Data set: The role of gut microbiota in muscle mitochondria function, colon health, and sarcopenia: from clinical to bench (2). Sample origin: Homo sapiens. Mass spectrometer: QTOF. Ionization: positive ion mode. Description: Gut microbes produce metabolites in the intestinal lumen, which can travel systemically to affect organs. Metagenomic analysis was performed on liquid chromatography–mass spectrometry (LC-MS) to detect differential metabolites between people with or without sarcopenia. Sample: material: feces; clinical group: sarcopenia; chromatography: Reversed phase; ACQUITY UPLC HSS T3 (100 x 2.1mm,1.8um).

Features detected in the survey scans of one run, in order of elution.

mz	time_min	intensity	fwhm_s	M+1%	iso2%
411.250	7.79	1.4e3	3	-	-
799.509	7.79	1.3e3	2	44	-
389.268	7.79	8.2e2	3	-	-
466.352	7.79	6.2e2	3	-	-
371.258	7.79	5.1e2	3	-	-
473.284	7.79	3.5e2	3	-	-
521.343	7.79	3.5e2	18	-	-
690.565	7.79	2.8e2	2	-	-
517.312	7.79	2.7e2	8	-	-
81.070	7.80	3.0e2	4	-	-
284.295	7.81	6.7e2	3	-	-
475.302	7.81	4.8e2	5	-	-
335.259	7.81	3.7e2	4	-	-
423.322	7.82	1.4e3	3	23	-
80.948	7.82	3.5e2	21	-	-
269.211	7.83	9.6e2	14	-	-
436.274	7.83	5.9e2	6	-	-
332.283	7.83	3.0e2	3	-	-
337.235	7.83	1.1e3	10	-	-
240.987	7.84	3.7e2	14	-	-
262.981	7.85	7.7e2	36	-	-
351.214	7.85	5.7e2	32	-	-
309.204	7.85	5.3e2	35	-	-
447.271	7.85	4.9e2	11	-	-
346.258	7.85	4.0e2	35	-	-
499.301	7.85	3.5e2	7	-	-
480.212	7.86	1.5e3	4	48	-
328.248	7.86	4.6e2	39	-	-
375.250	7.87	7.9e2	8	-	-
433.255	7.88	1.1e3	5	33	-
321.279	7.88	1.1e3	4	-	-
428.300	7.88	3.1e2	3	-	-
304.300	7.88	1.9e3	4	-	-
333.203	7.88	7.1e2	36	-	-
288.289	7.88	4.3e2	21	-	-
95.085	7.88	3.6e2	10	-	-
405.311	7.90	1.8e3	3	30	-
391.245	7.90	5.5e2	6	-	-
517.385	7.90	3.3e2	3	-	-
82.998	7.90	3.2e2	5	-	-
187.064	7.90	2.2e2	3	-	-
423.321	7.91	1.8e3	3	30	-
180.978	7.91	1.6e3	36	-	-
305.303	7.91	3.3e2	3	-	-
209.154	7.93	1.4e3	3	-	-
526.432	7.93	3.1e2	5	-	-
89.060	7.93	2.8e2	3	-	-
437.286	7.93	1.4e3	4	26	-
485.323	7.93	3.5e2	5	-	-
317.247	7.94	9.4e2	8	-	-
449.251	7.94	7.2e2	7	-	-
235.169	7.94	2.7e2	3	-	-
293.211	7.95	6.9e2	33	-	-
119.085	7.96	9.5e2	3	-	-
453.167	7.96	6.9e2	4	-	-
251.200	7.97	6.4e2	30	-	-
425.339	7.97	3.1e2	3	-	-
311.222	7.98	5.0e2	33	-	-
462.258	7.99	1.2e3	6	-	-
281.247	8.00	1.1e3	33	-	-
373.235	8.00	3.9e2	6	-	-
449.287	8.00	3.3e2	9	-	-
499.302	8.00	3.0e2	7	-	-
195.138	8.01	7.3e2	3	-	-
240.987	8.04	3.3e2	6	-	-
235.169	8.05	9.2e2	4	-	-
321.240	8.05	6.6e2	30	-	-
163.133	8.06	5.4e2	35	-	-
332.280	8.06	4.4e2	22	-	-
335.219	8.07	1.0e3	4	-	-
451.264	8.07	9.2e2	4	-	-
295.227	8.07	6.8e2	32	-	-
313.237	8.07	3.7e2	2	-	-
107.967	8.08	5.1e2	35	-	-
437.193	8.09	2.0e3	3	27	-
119.085	8.09	5.5e2	4	-	-
453.167	8.09	4.6e2	2	-	-
432.238	8.10	9.4e2	3	-	-
319.263	8.11	1.9e3	5	26	-
328.321	8.11	7.9e2	6	-	-
277.179	8.11	5.2e2	3	-	-
301.252	8.12	1.6e3	5	25	-
349.199	8.12	5.5e2	8	-	-
355.285	8.12	5.0e2	4	-	-
95.085	8.12	3.7e2	16	-	-
409.342	8.13	4.9e2	4	-	-
443.351	8.13	4.6e2	18	-	-
339.251	8.14	5.3e2	10	-	-
531.328	8.14	3.1e2	6	-	-
479.336	8.14	2.9e2	7	-	-
478.228	8.15	3.7e2	2	-	-
521.345	8.15	3.6e2	4	-	-
484.241	8.15	3.0e2	2	-	-
541.219	8.15	2.7e2	2	-	-
395.277	8.16	1.2e3	5	-	-
341.353	8.16	7.6e2	4	-	-
595.347	8.16	6.3e2	5	-	-
277.253	8.16	5.9e2	2	-	-
459.346	8.17	4.8e2	14	-	-
288.290	8.17	3.2e2	2	-	-
549.342	8.18	4.1e2	3	-	-
195.137	8.18	5.8e2	12	-	-
157.974	8.18	5.1e2	49	-	-
459.317	8.18	3.9e2	3	-	-
515.334	8.19	2.9e2	5	-	-
82.998	8.19	2.8e2	3	-	-
319.224	8.21	1.1e3	24	28	-
104.993	8.22	8.0e2	35	-	-
80.948	8.23	2.8e2	3	-	-
529.889	8.23	5.0e2	36	-	-
240.987	8.23	3.9e2	4	-	-
375.251	8.23	2.6e2	2	-	-
467.239	8.24	4.8e2	4	-	-
377.266	8.27	1.0e3	3	-	-
418.389	8.27	6.1e2	6	-	-
449.287	8.27	4.6e2	13	-	-
410.326	8.28	9.5e2	4	-	-
516.232	8.28	5.0e2	3	-	-
829.553	8.28	3.4e2	2	-	-
491.266	8.28	3.0e2	3	-	-
767.580	8.29	1.8e3	3	46	-
929.478	8.29	7.1e2	2	61	-
375.289	8.29	6.1e2	4	-	-
459.318	8.29	3.3e2	2	-	-
490.246	8.29	2.7e2	2	-	-
339.268	8.30	6.8e2	3	-	-
473.240	8.31	7.8e2	4	-	-
526.429	8.32	2.8e2	14	-	-
805.557	8.33	1.2e3	2	-	-
852.623	8.34	1.7e3	3	67	-
537.303	8.34	1.3e3	2	-	-
547.359	8.34	8.7e2	11	-	-
429.240	8.34	7.4e2	3	-	-
545.344	8.34	6.9e2	9	-	-
373.273	8.34	6.5e2	3	-	-
519.328	8.34	6.0e2	10	-	-
475.303	8.34	4.9e2	39	-	-
517.313	8.34	3.6e2	9	-	-
573.375	8.34	3.2e2	5	-	-
499.302	8.34	2.9e2	6	-	-
460.333	8.35	1.6e3	3	49	-
549.374	8.35	6.5e2	6	-	-
339.251	8.35	6.1e2	2	-	-
309.205	8.35	4.1e2	24	-	-
563.353	8.35	3.5e2	9	-	-
503.333	8.35	3.3e2	6	-	-
575.390	8.35	2.9e2	4	-	-
476.304	8.36	1.0e3	3	-	-
477.316	8.36	8.6e2	5	-	-
897.675	8.36	7.4e2	2	89	-
591.378	8.36	4.6e2	4	-	-
289.191	8.37	6.4e2	3	-	-
542.320	8.37	6.3e2	3	-	-
333.242	8.37	3.8e2	5	-	-
431.241	8.37	3.8e2	2	-	-
543.326	8.37	3.8e2	3	-	-
298.246	8.37	3.6e2	24	-	-
523.360	8.37	3.1e2	6	-	-
520.338	8.38	1.6e3	3	-	-
521.344	8.38	9.4e2	5	-	-
441.335	8.38	9.4e2	17	37	-
251.200	8.38	5.1e2	17	-	-
377.265	8.38	3.5e2	4	-	-
483.311	8.38	3.4e2	4	-	-
437.327	8.38	3.3e2	4	-	-
314.268	8.39	9.4e2	18	-	-
293.211	8.39	4.8e2	24	-	-
269.211	8.39	3.5e2	3	-	-
468.368	8.40	7.6e2	3	-	-
95.085	8.40	3.2e2	9	-	-
333.203	8.41	5.2e2	40	-	-
473.324	8.41	3.3e2	3	-	-
479.335	8.41	3.1e2	14	-	-
328.248	8.41	3.1e2	12	-	-
518.352	8.42	2.3e2	3	-	-
451.266	8.42	8.7e2	4	-	-
446.310	8.42	6.3e2	4	-	-
149.060	8.42	3.1e2	2	-	-
415.211	8.42	2.7e2	5	-	-
256.964	8.43	9.7e2	18	-	-
101.950	8.43	9.7e2	24	-	-
459.346	8.43	6.4e2	23	-	-
335.219	8.43	5.2e2	21	-	-
332.279	8.44	3.8e2	24	-	-
482.405	8.44	2.6e2	4	-	-
517.348	8.45	7.2e2	28	-	-
142.976	8.45	5.6e2	29	-	-
338.967	8.45	3.9e2	15	-	-
431.240	8.46	5.6e2	8	-	-
291.194	8.46	3.7e2	22	-	-
89.060	8.46	3.5e2	3	-	-
321.240	8.47	5.5e2	41	-	-
477.319	8.47	3.4e2	2	-	-
397.293	8.47	8.5e2	3	-	-
349.235	8.47	4.6e2	3	-	-
351.214	8.47	4.2e2	32	-	-
309.242	8.48	9.1e2	4	-	-
158.997	8.48	3.3e2	17	-	-
468.368	8.49	1.2e3	3	-	-
454.293	8.49	6.5e2	6	-	-
473.324	8.49	4.9e2	4	-	-
409.281	8.49	2.9e2	2	-	-
392.254	8.50	1.9e3	3	36	-
356.352	8.50	1.1e3	6	-	-
414.236	8.50	9.7e2	3	-	-
320.228	8.50	3.6e2	22	-	-
531.327	8.50	3.5e2	2	-	-
537.303	8.50	3.4e2	2	-	-
317.247	8.51	1.7e3	3	26	-
549.374	8.51	2.7e2	4	-	-
515.333	8.52	7.1e2	17	-	-
437.192	8.52	7.1e2	3	-	-
415.211	8.52	1.2e3	3	-	-
240.987	8.53	3.0e2	6	-	-
694.139	8.53	2.9e2	4	-	-
180.978	8.54	1.3e3	39	-	-
124.024	8.54	7.7e2	67	-	-
87.044	8.55	1.9e3	85	-	-
439.305	8.55	4.1e2	2	-	-
80.948	8.55	3.2e2	10	-	-
297.242	8.56	1.7e3	26	-	-
457.331	8.56	4.5e2	21	-	-
421.291	8.57	1.0e3	3	-	-
303.268	8.58	6.6e2	4	-	-
333.242	8.59	1.5e3	3	-	-
262.981	8.59	5.7e2	23	-	-
205.143	8.60	8.7e2	84	-	-
89.060	8.61	2.4e2	5	-	-
475.341	8.62	5.8e2	16	-	-
95.085	8.62	2.9e2	3	-	-
481.311	8.62	3.4e2	2	-	-
158.964	8.63	2.7e2	5	-	-
229.141	8.63	2.5e2	6	-	-
245.151	8.64	1.1e3	3	-	-
374.268	8.65	5.8e2	3	-	-
302.305	8.65	2.9e2	5	-	-
477.319	8.66	2.9e2	5	-	-
428.300	8.67	7.4e2	4	-	-
617.387	8.67	1.0e3	3	-	-
379.282	8.67	4.7e2	7	-	-
498.255	8.67	3.8e2	3	-	-
595.348	8.68	5.1e2	17	-	-
907.575	8.68	4.9e2	2	-	-
492.244	8.68	4.4e2	2	-	-
313.274	8.68	3.4e2	2	-	-
549.375	8.69	2.6e2	5	-	-
482.405	8.69	2.5e2	2	-	-
463.340	8.70	3.1e2	3	-	-
341.248	8.70	3.1e2	3	-	-
157.974	8.71	6.0e2	62	-	-
217.195	8.72	9.2e2	3	-	-
395.277	8.74	4.7e2	14	-	-
229.141	8.75	3.0e2	3	-	-
425.221	8.77	1.3e3	3	-	-
518.321	8.77	1.1e3	4	38	-
431.237	8.77	7.3e2	4	-	-
267.232	8.77	6.8e2	4	-	-
507.222	8.77	5.4e2	2	-	-
333.261	8.77	4.3e2	3	-	-
249.221	8.77	1.3e3	3	-	-
95.086	8.77	6.0e2	8	-	-
81.070	8.77	5.3e2	7	-	-
411.359	8.77	4.3e2	5	-	-
149.132	8.77	4.1e2	3	-	-
428.195	8.78	5.2e2	2	-	-
135.117	8.78	4.0e2	4	-	-
109.101	8.78	3.2e2	5	-	-
425.341	8.81	1.1e3	29	-	-
333.242	8.81	4.2e2	4	-	-
577.337	8.82	4.0e2	2	-	-
165.090	8.82	3.5e2	12	-	-
207.158	8.82	2.6e2	2	-	-
444.355	8.82	5.5e2	22	-	-
303.232	8.83	3.9e2	7	-	-
332.331	8.84	4.7e2	7	-	-
501.354	8.85	1.9e3	23	32	-
319.224	8.85	1.4e3	42	-	-
428.300	8.85	9.5e2	6	-	-
377.267	8.86	1.2e3	8	-	-
503.334	8.86	4.8e2	32	-	-
467.228	8.86	4.0e2	2	-	-
529.349	8.86	3.5e2	8	-	-
385.226	8.87	1.3e3	4	-	-
269.247	8.87	9.4e2	3	-	-
461.361	8.87	5.3e2	28	-	-
359.258	8.87	5.0e2	4	-	-
477.318	8.87	4.2e2	11	-	-
600.415	8.87	4.0e2	21	-	-
388.200	8.87	4.0e2	2	-	-
547.359	8.87	3.7e2	10	-	-
332.279	8.87	3.5e2	12	-	-
573.375	8.87	2.6e2	2	-	-
299.237	8.87	4.5e2	3	-	-
320.228	8.87	3.3e2	12	-	-
337.235	8.88	8.4e2	33	-	-
575.390	8.88	3.0e2	5	-	-
443.351	8.89	1.6e3	26	-	-
279.232	8.89	1.1e3	74	-	-
426.344	8.89	4.6e2	19	-	-
293.211	8.89	3.7e2	8	-	-
207.159	8.89	3.1e2	4	-	-
435.266	8.89	2.7e2	4	-	-
395.277	8.90	5.1e2	4	-	-
104.993	8.91	1.0e3	53	-	-
253.216	8.91	3.4e2	8	-	-
393.262	8.92	6.8e2	8	-	-
311.221	8.92	2.6e2	6	-	-
515.334	8.93	7.1e2	5	-	-
475.341	8.94	3.1e2	2	-	-
99.081	8.95	5.0e2	4	-	-
315.231	8.96	1.9e3	4	25	-
375.252	8.96	6.8e2	3	-	-
167.106	8.96	3.0e2	4	-	-
431.219	8.96	2.7e2	2	-	-
566.426	8.97	4.0e2	4	-	-
588.408	8.97	3.2e2	3	-	-
480.307	8.98	5.2e2	3	-	-
499.374	8.99	3.9e2	3	-	-
349.274	9.00	4.4e2	4	-	-
478.321	9.00	2.8e2	2	-	-
389.266	9.01	1.8e3	5	21	-
407.277	9.01	4.8e2	6	-	-
482.406	9.01	2.8e2	2	-	-
438.297	9.02	1.0e3	4	-	-
514.337	9.02	4.2e2	2	-	-
460.280	9.03	4.2e2	2	-	-
442.350	9.04	3.9e2	3	-	-
457.279	9.05	3.7e2	16	-	-
283.242	9.06	1.7e3	4	21	-
319.263	9.06	1.2e3	5	-	-
263.236	9.06	8.6e2	4	-	-
343.263	9.06	8.4e2	4	-	-
455.346	9.06	2.8e2	5	-	-
414.321	9.07	8.8e2	3	-	-
245.226	9.07	5.8e2	4	-	-
396.310	9.07	4.5e2	4	-	-
597.375	9.07	4.4e2	2	-	-
618.427	9.08	1.4e3	3	36	-
522.354	9.08	6.3e2	4	-	-
397.294	9.08	4.3e2	9	-	-
526.431	9.09	3.1e2	11	-	-
452.321	9.10	4.2e2	13	-	-
595.348	9.10	3.0e2	9	-	-
281.247	9.11	4.2e2	28	-	-
393.262	9.11	3.8e2	8	-	-
552.272	9.12	6.4e2	3	-	-
553.278	9.13	6.1e2	3	-	-
375.252	9.13	5.1e2	10	-	-
459.346	9.13	3.2e2	14	-	-
433.255	9.14	1.0e3	3	-	-
428.300	9.15	4.8e2	4	-	-
477.318	9.15	2.9e2	4	-	-
451.245	9.16	5.9e2	5	-	-
430.316	9.16	1.7e3	4	31	-
235.170	9.16	1.0e3	3	-	-
347.182	9.16	6.3e2	3	-	-
195.138	9.16	5.9e2	4	-	-
373.274	9.16	3.8e2	2	-	-
158.964	9.16	3.4e2	10	-	-
412.305	9.16	3.3e2	3	-	-
338.233	9.17	7.1e2	3	-	-
321.206	9.18	3.8e2	2	-	-
89.060	9.19	3.2e2	7	-	-
293.211	9.20	3.0e2	14	-	-
351.250	9.22	1.2e3	5	-	-
423.271	9.24	3.6e2	3	-	-
335.219	9.24	3.2e2	11	-	-
383.279	9.25	7.6e2	4	-	-
477.281	9.26	2.8e2	4	-	-
507.366	9.26	2.8e2	4	-	-
358.367	9.26	7.5e2	7	-	-
549.375	9.26	6.2e2	4	-	-
385.292	9.26	5.7e2	2	-	-
295.227	9.26	4.7e2	45	-	-
444.354	9.26	3.7e2	6	-	-
321.240	9.26	3.3e2	12	-	-
501.354	9.27	1.7e3	6	33	-
477.318	9.27	5.9e2	4	-	-
595.348	9.27	4.9e2	13	-	-
505.349	9.27	4.5e2	11	-	-
591.385	9.27	3.9e2	7	-	-
517.348	9.27	3.7e2	4	-	-
475.302	9.27	3.3e2	3	-	-
527.333	9.27	2.7e2	7	-	-
320.228	9.27	2.7e2	4	-	-
165.091	9.27	2.7e2	5	-	-
575.391	9.28	9.0e2	4	30	-
547.359	9.28	4.9e2	6	-	-
577.405	9.28	4.3e2	4	-	-
573.375	9.28	3.5e2	3	-	-
277.215	9.29	4.0e2	3	-	-
463.341	9.29	3.7e2	4	-	-
464.312	9.31	6.1e2	4	-	-
333.203	9.31	3.4e2	18	-	-
377.268	9.31	1.1e3	4	-	-
433.235	9.32	9.2e2	4	-	-
409.198	9.32	4.4e2	3	-	-
482.404	9.33	2.7e2	4	-	-
387.216	9.34	4.4e2	2	-	-
457.282	9.34	2.8e2	4	-	-
